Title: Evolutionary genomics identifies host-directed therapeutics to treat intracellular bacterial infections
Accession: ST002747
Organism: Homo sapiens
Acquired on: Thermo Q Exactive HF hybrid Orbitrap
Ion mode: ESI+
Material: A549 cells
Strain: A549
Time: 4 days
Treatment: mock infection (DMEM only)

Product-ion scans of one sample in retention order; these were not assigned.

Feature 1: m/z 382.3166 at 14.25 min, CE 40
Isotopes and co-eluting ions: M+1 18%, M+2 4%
mz,intensity
52.7758,390
56.1663,419
61.6937,377
65.1739,415
66.6968,357
81.2954,400
85.2475,503
98.4051,428
109.7028,438
147.2305,382
301.7979,999

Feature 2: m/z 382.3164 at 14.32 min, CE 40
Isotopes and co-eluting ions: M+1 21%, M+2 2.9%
mz,intensity
54.5576,494
59.7969,488
103.0757,512
301.7798,999

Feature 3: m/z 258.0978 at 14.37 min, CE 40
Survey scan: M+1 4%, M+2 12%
mz,intensity
68.9980,47
93.0582,111
106.0657,532
186.0596,69
258.0966,999

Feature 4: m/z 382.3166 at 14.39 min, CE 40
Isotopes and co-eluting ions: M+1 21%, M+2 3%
mz,intensity
103.0761,667
243.9212,430
301.7881,999
354.2379,552

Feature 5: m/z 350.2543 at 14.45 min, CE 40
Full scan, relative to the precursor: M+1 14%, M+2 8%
mz,intensity
67.8888,126
77.0041,128
105.0738,632
133.1048,894
135.0839,190
143.0889,289
156.1213,225
171.1198,999
200.0307,140
218.1571,215
350.2575,494

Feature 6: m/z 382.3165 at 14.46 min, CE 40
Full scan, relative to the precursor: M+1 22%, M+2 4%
mz,intensity
59.9461,543
73.0915,508
103.0763,623
216.7987,465
301.7766,999
301.8113,675
331.2167,581

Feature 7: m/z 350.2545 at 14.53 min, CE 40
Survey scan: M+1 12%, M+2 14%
mz,intensity
58.8966,139
105.0737,999
133.1049,874
135.0849,143
140.9048,124
143.0897,246
171.1197,924
218.1571,294
273.8113,152
301.7900,253
350.2542,400

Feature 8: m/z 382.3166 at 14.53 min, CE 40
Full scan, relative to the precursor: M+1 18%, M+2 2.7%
mz,intensity
53.8665,244
70.5138,270
73.7289,256
76.4614,268
114.6769,270
135.4271,290
244.9249,309
301.7873,999

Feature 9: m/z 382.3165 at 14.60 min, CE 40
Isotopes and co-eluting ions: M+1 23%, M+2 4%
mz,intensity
62.9049,288
63.6512,282
215.4857,360
273.8458,293
301.7854,999

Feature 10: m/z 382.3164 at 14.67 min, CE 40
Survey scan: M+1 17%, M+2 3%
mz,intensity
56.0543,595
78.0309,578
103.0762,999
112.1495,510
301.7875,789
323.9186,577
355.7229,629
367.1422,509
382.3208,670

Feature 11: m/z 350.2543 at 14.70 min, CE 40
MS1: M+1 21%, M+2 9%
mz,intensity
88.9798,125
105.0737,800
113.0605,150
133.1049,719
135.0841,218
156.0176,123
171.1199,999
218.1568,161
301.7827,142
350.2523,236

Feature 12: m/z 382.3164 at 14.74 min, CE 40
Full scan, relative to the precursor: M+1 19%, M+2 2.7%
mz,intensity
56.0869,805
56.9955,812
168.9215,780
242.7885,999
301.8028,984
